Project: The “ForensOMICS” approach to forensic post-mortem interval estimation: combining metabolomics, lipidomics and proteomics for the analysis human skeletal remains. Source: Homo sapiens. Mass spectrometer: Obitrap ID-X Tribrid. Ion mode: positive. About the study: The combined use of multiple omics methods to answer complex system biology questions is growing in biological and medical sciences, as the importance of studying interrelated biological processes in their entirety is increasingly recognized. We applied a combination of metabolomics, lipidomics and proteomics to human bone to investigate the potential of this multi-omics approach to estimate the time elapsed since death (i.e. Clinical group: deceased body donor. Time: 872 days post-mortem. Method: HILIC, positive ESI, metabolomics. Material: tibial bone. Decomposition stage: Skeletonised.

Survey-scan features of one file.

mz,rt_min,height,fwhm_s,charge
672.5241,1.83,5.0e5,6,-
444.3319,1.83,4.5e5,10,-
358.2945,1.83,4.5e5,9,-
424.3053,1.83,4.3e5,14,-
377.1811,1.83,4.1e5,5,-
320.2208,1.83,3.8e5,6,-
392.2453,1.83,3.0e5,6,-
636.4455,1.83,3.0e5,6,-
621.4338,1.83,2.9e5,10,-
463.3412,1.83,2.9e5,6,-
348.2738,1.83,2.7e5,4,-
436.3047,1.83,2.6e5,6,-
453.3203,1.83,2.6e5,6,-
925.6373,1.83,2.4e5,3,-
193.1217,1.83,2.3e5,14,-
465.3197,1.83,2.2e5,6,-
351.1928,1.83,2.1e5,10,-
307.1889,1.84,5.1e5,11,-
284.2211,1.84,5.1e5,5,-
350.2317,1.84,5.1e5,5,-
364.2455,1.84,4.7e5,5,-
383.2789,1.84,4.1e5,6,-
647.4474,1.84,4.1e5,10,-
716.5496,1.84,4.0e5,4,-
343.2265,1.84,3.9e5,15,-
498.3420,1.84,3.8e5,7,-
760.5760,1.84,3.7e5,6,-
848.5132,1.84,3.4e5,6,-
151.1112,1.84,3.4e5,15,-
211.1687,1.84,3.3e5,6,-
280.2625,1.84,3.2e5,3,-
881.6109,1.84,3.1e5,5,-
282.2416,1.84,3.0e5,3,-
332.2210,1.84,3.0e5,5,-
397.2938,1.84,2.9e5,10,-
423.3096,1.84,2.9e5,6,-
359.2210,1.84,2.8e5,11,-
293.2206,1.84,2.7e5,4,-
760.4602,1.84,2.6e5,3,-
135.1163,1.84,2.5e5,10,-
278.2106,1.84,2.5e5,7,-
193.1581,1.84,2.4e5,7,-
626.4682,1.84,2.1e5,18,-
465.3563,1.84,1.7e5,5,-
484.3620,1.85,4.6e5,16,-
732.5453,1.85,4.5e5,5,-
462.3206,1.85,4.1e5,8,-
394.2602,1.85,4.0e5,8,-
325.2161,1.85,3.8e5,11,-
365.2680,1.85,2.6e5,6,-
776.5705,1.85,2.4e5,7,-
147.1163,1.85,2.2e5,7,-
408.2737,1.85,2.2e5,3,-
307.2622,1.85,2.1e5,6,-
195.1220,1.85,1.9e5,19,-
430.3307,1.86,4.8e5,3,-
477.3568,1.86,3.8e5,10,-
440.3365,1.86,2.3e5,5,-
497.3461,1.86,2.3e5,11,-
225.1841,1.86,2.2e5,6,-
175.1475,1.86,1.7e5,7,-
496.8751,1.87,5.2e5,7,2
474.8621,1.87,4.3e5,8,-
207.1373,1.87,2.7e5,10,-
207.1736,1.87,2.6e5,5,-
302.2187,1.87,2.2e5,6,-
315.2350,1.87,2.1e5,6,-
268.2264,1.87,1.8e5,5,-
428.3150,1.88,3.8e5,3,-
460.8467,1.88,3.5e5,8,-
282.2054,1.89,4.4e5,9,-
268.1899,1.89,2.7e5,10,-
226.1430,1.90,4.5e5,9,-
402.2997,1.90,4.5e5,4,-
265.1789,1.90,1.4e5,8,-
482.8595,1.91,5.2e5,5,-
367.2091,1.91,5.2e5,11,-
790.5859,1.91,5.0e5,5,-
280.1891,1.91,4.8e5,9,-
267.1947,1.91,4.3e5,15,-
450.3286,1.91,3.4e5,7,-
396.3468,1.91,2.7e5,3,-
414.3573,1.91,2.6e5,2,-
365.1939,1.91,1.5e5,5,-
331.1881,1.91,1.5e5,3,-
312.2157,1.92,5.2e5,10,-
245.2255,1.92,4.9e5,8,-
249.1841,1.92,4.6e5,10,-
339.2518,1.92,4.4e5,16,-
834.6114,1.92,3.9e5,4,-
348.2163,1.92,3.9e5,10,-
455.3362,1.92,3.8e5,10,-
386.2534,1.92,3.7e5,8,-
298.2364,1.92,3.2e5,15,-
412.2688,1.92,3.0e5,13,-
368.2428,1.92,2.7e5,9,-
254.2107,1.92,2.5e5,8,-
227.1270,1.92,1.9e5,6,-
181.1581,1.92,1.8e5,7,-
163.1477,1.92,1.6e5,3,-
400.3051,1.93,5.0e5,5,-
273.1842,1.93,4.7e5,10,-
504.8729,1.93,4.4e5,4,-
400.3415,1.93,4.3e5,8,-
627.4806,1.93,4.0e5,5,-
435.3099,1.93,4.0e5,5,-
360.2375,1.93,3.8e5,6,-
165.1269,1.93,3.7e5,12,-
276.2031,1.93,3.6e5,13,-
356.2423,1.93,3.1e5,10,-
465.3198,1.93,3.0e5,3,-
167.1061,1.93,2.9e5,11,-
368.2792,1.93,2.9e5,16,-
432.2785,1.93,2.6e5,6,-
644.5077,1.93,2.5e5,4,-
257.1738,1.93,2.3e5,9,-
209.1529,1.93,2.2e5,14,-
223.1321,1.93,1.6e5,4,-
298.2004,1.94,2.4e5,11,-
661.5084,1.94,2.0e5,3,-
197.1530,1.94,2.0e5,5,-
548.8983,1.95,5.1e5,2,-
526.8853,1.95,4.9e5,4,-
595.4464,1.95,4.1e5,6,-
286.2004,1.95,2.9e5,12,-
542.4042,1.95,2.5e5,4,-
336.2150,1.95,2.5e5,7,-
651.4798,1.95,2.5e5,3,-
430.3154,1.95,2.3e5,9,-
521.3833,1.96,4.5e5,4,-
735.0212,1.96,4.4e5,5,-
788.4768,1.96,4.3e5,5,-
470.3474,1.96,4.3e5,7,-
757.0342,1.96,4.2e5,5,-
636.4449,1.96,3.8e5,6,-
266.1724,1.96,3.4e5,5,-
384.2736,1.96,3.3e5,13,-
392.2791,1.96,3.3e5,16,-
390.3000,1.96,3.2e5,4,-
346.2003,1.96,3.2e5,8,-
279.2225,1.96,3.0e5,4,-
673.4959,1.96,2.9e5,2,-
274.1793,1.96,2.8e5,6,-
353.2872,1.96,2.6e5,4,-
454.3156,1.96,2.3e5,5,-
924.1383,1.98,4.8e5,3,-
592.9240,1.98,4.4e5,5,-
583.4085,1.98,3.3e5,3,-
442.2947,1.98,2.6e5,2,-
378.2637,1.98,2.3e5,4,-
666.4629,1.98,2.2e5,10,-
628.9533,1.99,4.5e5,4,2
622.4382,1.99,4.2e5,7,-
325.1999,1.99,4.0e5,11,-
330.2260,1.99,3.7e5,6,-
430.3305,1.99,3.1e5,2,-
597.7495,1.99,3.1e5,4,3
341.2507,1.99,1.7e5,3,-
636.7788,2.00,2.9e5,6,-
146.9798,2.00,1.1e5,9,-
614.9395,2.00,3.8e5,2,-
302.1742,2.00,1.4e5,7,-
271.2259,2.01,3.2e5,8,-
307.2621,2.01,2.4e5,5,-
227.1634,2.01,1.9e5,4,-
800.0553,2.02,5.2e5,3,-
344.2788,2.02,4.9e5,8,-
380.2407,2.02,4.3e5,4,-
609.4351,2.02,4.1e5,5,-
299.2479,2.02,3.5e5,3,-
366.2627,2.02,3.5e5,7,-
428.2791,2.02,3.1e5,4,-
370.2949,2.02,2.2e5,9,-
341.2676,2.02,1.8e5,4,-
466.3517,2.03,5.2e5,3,-
507.3665,2.03,5.0e5,5,-
684.4712,2.03,4.8e5,3,-
343.2835,2.03,4.7e5,4,-
381.2619,2.03,4.3e5,4,-
717.0043,2.03,4.2e5,5,2
482.3461,2.03,4.1e5,5,-
651.1189,2.03,4.0e5,5,-
278.1742,2.03,3.8e5,8,-
504.3515,2.03,3.4e5,6,-
374.2897,2.03,3.1e5,4,-
243.2099,2.03,3.1e5,18,-
386.2897,2.03,3.0e5,14,-
337.2109,2.03,2.6e5,4,-
383.2773,2.03,2.4e5,4,-
658.9639,2.04,3.2e5,5,-
359.2786,2.04,2.1e5,6,-
347.2571,2.05,5.2e5,4,-
401.2879,2.05,5.1e5,3,-
683.4682,2.05,4.7e5,7,-
586.4438,2.05,3.8e5,5,-
334.2365,2.05,3.6e5,6,-
476.2454,2.05,3.2e5,9,-
163.1475,2.05,3.2e5,5,-
370.2043,2.05,3.2e5,4,-
426.2847,2.05,2.8e5,7,-
